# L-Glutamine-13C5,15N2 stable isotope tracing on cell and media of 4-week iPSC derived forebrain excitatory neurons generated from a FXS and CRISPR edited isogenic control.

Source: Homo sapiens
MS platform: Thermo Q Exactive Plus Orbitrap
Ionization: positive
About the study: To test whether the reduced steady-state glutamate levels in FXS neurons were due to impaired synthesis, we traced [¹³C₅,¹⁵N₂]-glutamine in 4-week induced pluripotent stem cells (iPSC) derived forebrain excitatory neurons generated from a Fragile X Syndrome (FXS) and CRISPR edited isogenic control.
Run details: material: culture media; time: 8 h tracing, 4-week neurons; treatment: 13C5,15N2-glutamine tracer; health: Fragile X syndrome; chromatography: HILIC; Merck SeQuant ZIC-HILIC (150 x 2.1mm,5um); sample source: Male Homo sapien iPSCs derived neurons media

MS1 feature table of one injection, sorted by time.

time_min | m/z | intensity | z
7.64 | 247.128 | 7.7e4 | -
7.67 | 125.071 | 5.9e5 | -
7.67 | 161.092 | 4.5e5 | -
7.67 | 143.082 | 2.9e5 | -
7.67 | 310.126 | 2.6e5 | -
7.67 | 121.063 | 2.6e5 | -
7.67 | 469.078 | 1.8e5 | -
7.67 | 77.071 | 1.8e5 | -
7.67 | 602.189 | 1.3e5 | -
7.67 | 378.177 | 1.2e5 | -
7.67 | 335.095 | 1.2e5 | -
7.67 | 235.033 | 9.5e4 | -
7.69 | 124.079 | 7.1e5 | -
7.69 | 326.149 | 5.7e5 | -
7.69 | 298.130 | 4.0e5 | -
7.69 | 106.069 | 2.5e5 | -
7.69 | 204.087 | 2.2e5 | -
7.69 | 88.022 | 1.8e5 | -
7.72 | 343.164 | 9.0e5 | -
7.72 | 146.081 | 4.6e5 | -
7.72 | 132.055 | 3.7e5 | -
7.72 | 170.033 | 2.1e5 | -
7.72 | 73.077 | 1.9e5 | -
7.72 | 112.112 | 1.9e5 | -
7.74 | 166.086 | 5.9e5 | -
7.74 | 116.107 | 1.8e5 | -
7.76 | 338.122 | 6.8e5 | -
7.76 | 115.050 | 5.3e5 | -
7.76 | 87.079 | 4.1e5 | -
7.76 | 284.080 | 3.7e5 | -
7.76 | 208.061 | 3.0e5 | -
7.76 | 125.107 | 2.9e5 | -
7.76 | 258.245 | 2.0e5 | -
7.76 | 210.197 | 1.8e5 | -
7.79 | 362.083 | 9.2e5 | -
7.79 | 686.098 | 7.8e5 | -
7.79 | 72.056 | 3.6e5 | -
7.79 | 361.087 | 3.4e5 | -
7.79 | 96.045 | 3.0e5 | -
7.79 | 87.055 | 2.8e5 | -
7.79 | 258.067 | 2.5e5 | -
7.79 | 283.110 | 2.5e5 | -
7.79 | 97.042 | 1.4e5 | -
7.81 | 353.185 | 7.8e5 | -
7.81 | 87.079 | 5.0e5 | -
7.81 | 526.197 | 3.8e5 | -
7.81 | 129.066 | 3.8e5 | -
7.81 | 317.143 | 3.2e5 | -
7.81 | 73.790 | 2.5e5 | -
7.81 | 277.083 | 2.4e5 | -
7.81 | 501.200 | 2.4e5 | -
7.81 | 300.646 | 1.8e5 | -
7.83 | 284.106 | 9.1e5 | -
7.83 | 83.061 | 8.8e5 | -
7.83 | 259.107 | 8.5e5 | -
7.83 | 132.125 | 8.5e5 | -
7.83 | 91.052 | 7.0e5 | -
7.83 | 269.095 | 4.5e5 | -
7.83 | 165.051 | 4.4e5 | -
7.83 | 131.082 | 3.7e5 | -
7.83 | 237.197 | 1.4e5 | -
7.86 | 221.019 | 7.7e5 | -
7.86 | 468.141 | 7.0e5 | -
7.86 | 178.059 | 3.1e5 | -
7.86 | 467.145 | 2.9e5 | -
7.86 | 158.081 | 2.8e5 | -
7.86 | 120.081 | 2.8e5 | -
7.86 | 73.085 | 2.3e5 | -
7.86 | 94.062 | 2.2e5 | -
7.86 | 126.066 | 1.7e5 | -
7.88 | 170.056 | 5.7e5 | -
7.88 | 491.180 | 5.2e5 | -
7.88 | 445.163 | 3.8e5 | -
7.88 | 132.111 | 2.7e5 | -
7.88 | 252.144 | 2.5e5 | -
7.90 | 258.141 | 5.4e5 | -
7.90 | 258.083 | 5.2e5 | -
7.90 | 125.000 | 4.9e5 | -
7.90 | 433.159 | 2.2e5 | -
7.93 | 169.058 | 7.9e5 | -
7.93 | 154.074 | 7.0e5 | -
7.93 | 115.088 | 5.0e5 | -
7.93 | 115.070 | 4.0e5 | -
7.93 | 151.090 | 3.3e5 | -
7.93 | 455.154 | 2.6e5 | -
7.93 | 154.024 | 2.5e5 | -
7.93 | 230.186 | 2.0e5 | -
7.95 | 83.061 | 8.2e5 | -
7.95 | 155.092 | 5.2e5 | -
7.95 | 405.209 | 3.6e5 | -
7.95 | 175.066 | 2.8e5 | -
7.98 | 217.129 | 5.8e5 | -
7.98 | 137.068 | 3.3e5 | -
7.98 | 173.065 | 2.0e5 | -
7.98 | 88.022 | 1.7e5 | -
7.98 | 351.118 | 1.7e5 | -
8.00 | 198.051 | 7.2e5 | -
8.00 | 175.072 | 7.1e5 | -
8.00 | 137.069 | 3.7e5 | -
8.00 | 307.167 | 2.2e5 | -
